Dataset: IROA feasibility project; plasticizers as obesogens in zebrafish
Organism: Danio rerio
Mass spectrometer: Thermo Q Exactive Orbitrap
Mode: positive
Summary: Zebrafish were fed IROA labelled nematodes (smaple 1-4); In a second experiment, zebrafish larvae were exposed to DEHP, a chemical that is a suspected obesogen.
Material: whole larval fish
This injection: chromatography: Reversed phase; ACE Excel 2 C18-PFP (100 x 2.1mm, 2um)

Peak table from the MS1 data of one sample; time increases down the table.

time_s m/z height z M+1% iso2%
192 304.066 8.7e4 1 15 -
192 180.515 8.1e4 - - -
193 197.507 5.8e4 - - -
201 79.520 9.3e4 - - -
203 187.098 1.7e5 - - -
203 129.064 1.0e5 - - -
203 123.044 1.7e5 1 9 -
203 204.063 2.5e5 1 9 -
203 210.083 1.9e5 1 5 -
203 266.032 5.9e4 - - -
204 272.053 5.1e4 - - -
204 119.049 7.5e4 - - -
204 147.044 5.8e4 - - -
204 153.064 5.3e4 - - -
207 113.023 5.5e4 - - -
207 79.520 8.8e4 - - -
208 166.073 9.4e4 1 4 -
209 188.054 5.4e4 - - -
213 150.529 6.2e4 - - -
214 148.026 3.7e5 - - -
214 181.060 3.2e5 - - -
214 202.034 2.4e5 - - -
214 182.067 1.7e5 - - -
214 159.535 1.6e5 - - -
214 226.057 1.1e5 1 9 -
214 139.021 8.1e4 - - -
216 130.017 7.6e4 - - -
216 131.534 5.3e4 - - -
216 169.047 1.7e5 1 7 -
216 147.065 1.2e5 1 8 -
216 164.092 4.8e4 - - -
216 101.060 1.2e5 - - -
216 122.528 6.5e4 - - -
227 224.110 5.2e4 1 18 -
227 232.128 9.2e4 - - -
228 317.080 3.7e5 1 16 5
229 113.038 1.4e5 - - -
229 136.543 8.6e4 - - -
229 155.016 4.6e4 - - -
232 88.076 8.8e4 - - -
234 81.014 5.8e4 - - -
239 139.087 5.3e4 - - -
243 204.134 3.9e5 1 9 -
249 99.044 6.9e4 - - -
252 173.078 3.0e5 1 7 -
252 151.096 1.2e5 1 8 -
252 88.076 9.1e4 - - -
257 102.518 4.7e4 - - -
260 79.520 9.0e4 - - -
262 187.986 1.1e5 - - -
263 90.977 9.4e4 - - -
263 190.002 5.2e4 - - -
266 90.020 7.7e4 - - -
267 162.007 1.1e5 - - -
272 88.076 9.1e4 - - -
277 154.941 4.7e4 - - -
281 126.998 5.5e4 - - -
287 106.992 6.1e4 - - -
288 140.982 7.1e4 - - -
289 90.977 9.3e4 - - -
295 99.003 8.6e4 - - -
297 205.126 1.1e5 - - -
300 79.520 9.2e4 - - -
300 148.976 3.1e5 1 3 -
300 161.969 1.0e5 - - -
304 125.003 6.1e4 - - -
305 157.973 1.0e5 - - -
305 146.029 6.1e4 - - -
305 120.981 1.8e5 - - -
305 116.966 1.5e5 - - -
306 258.075 1.3e5 2 28 -
307 79.520 8.4e4 - - -
310 200.972 6.8e4 - - -
313 166.986 7.9e4 - - -
313 105.003 5.9e4 - - -
319 338.040 9.2e4 - - -
319 210.062 5.2e4 - - -
319 237.085 5.1e4 - - -
319 146.521 5.0e4 - - -
319 176.542 8.1e4 - - -
320 276.070 3.5e5 1 13 -
320 167.034 2.9e5 2 13 -
320 155.526 1.5e5 - - -
320 175.020 8.9e4 2 15 -
320 236.077 3.2e5 - - -
326 160.973 4.6e4 - - -
329 145.000 5.3e4 - - -
331 88.076 8.8e4 - - -
335 184.985 2.3e5 - - -
335 126.027 5.6e4 - - -
339 167.977 9.7e4 - - -
340 79.520 9.5e4 - - -
342 150.014 1.5e5 - - -
342 180.990 9.2e4 - - -
346 186.980 9.4e4 - - -
346 151.035 1.7e5 - - -
347 90.977 1.0e5 - - -
349 183.988 8.0e4 - - -
350 83.037 4.6e4 - - -
350 90.977 9.9e4 - - -
